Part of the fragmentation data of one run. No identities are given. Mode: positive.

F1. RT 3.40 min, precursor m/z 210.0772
m/z (Th)	Abund
112.042	51
122.028	119
140.036	832
168.028	154
182.082	1000
183.087	101

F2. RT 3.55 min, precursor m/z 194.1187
m/z (Th)	Abund
101.010	58
107.054	219
121.030	215
124.042	43
126.046	41
126.118	40
126.134	94
135.045	103
139.079	74
148.980	60
149.025	1000
150.098	46
168.080	46
172.991	43
181.115	43

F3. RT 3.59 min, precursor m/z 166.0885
m/z (Th)	Abund
106.070	60
134.062	496
150.056	767
151.065	1000
152.066	79

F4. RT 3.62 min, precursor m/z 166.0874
m/z (Th)	Abund
106.067	58
134.061	561
135.064	86
150.058	628
151.065	1000
152.069	109
166.087	83

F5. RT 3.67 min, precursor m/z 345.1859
m/z (Th)	Abund
273.166	1000
274.164	151
345.185	493

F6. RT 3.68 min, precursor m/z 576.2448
m/z (Th)	Abund
112.083	13
118.091	15
126.020	15
155.028	14
157.098	15
165.137	16
168.113	16
173.050	14
197.131	23
200.112	17
209.159	16
211.146	15
258.112	23
267.112	15
287.131	14
308.210	13
409.248	22
459.136	18
558.171	14
573.224	15
574.223	48
576.244	1000

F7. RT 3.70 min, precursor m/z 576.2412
m/z (Th)	Abund
108.012	15
132.082	22
152.059	15
175.117	15
209.138	17
226.115	17
231.176	17
241.097	16
251.152	15
269.200	19
273.045	16
294.099	17
297.226	18
353.151	17
363.143	17
382.177	17
401.262	24
455.164	20
488.065	26
515.217	15
574.225	40
576.242	1000

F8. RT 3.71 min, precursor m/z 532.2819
m/z (Th)	Abund
126.026	394
166.058	267
184.029	203
208.065	1000
209.128	239
211.150	472
223.150	166
224.063	578
225.164	136
227.146	197
253.153	218
317.224	247
333.222	268
335.232	1000
336.241	271
351.228	209
353.242	182
369.239	160
460.250	308
476.245	130
478.250	257
494.255	143

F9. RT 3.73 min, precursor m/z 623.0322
m/z (Th)	Abund
269.938	43
289.942	74
290.929	44
291.941	47
329.956	50
331.955	132
351.958	85
353.954	51
393.969	232
395.968	44
413.978	143
415.971	153
455.989	195
457.983	65
475.995	233
477.991	405
478.990	51
540.006	1000
541.008	122
558.017	339
559.019	45
623.032	967

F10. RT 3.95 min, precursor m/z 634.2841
m/z (Th)	Abund
632.274	7
634.284	1000

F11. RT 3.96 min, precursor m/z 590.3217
m/z (Th)	Abund
138.023	45
166.018	135
166.055	210
184.029	116
224.059	1000
225.065	72
226.063	41

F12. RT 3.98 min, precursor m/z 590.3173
m/z (Th)	Abund
138.019	55
166.021	177
166.054	133
184.029	186
224.058	1000
225.062	58
226.058	55
552.245	44
568.232	65
570.241	47
588.251	53

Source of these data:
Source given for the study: animalia
Mass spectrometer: maXis
Preparation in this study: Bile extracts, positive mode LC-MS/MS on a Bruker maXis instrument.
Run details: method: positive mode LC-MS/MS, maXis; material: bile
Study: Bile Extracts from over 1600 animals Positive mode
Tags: Bile Acids, Animals, Bile Salts
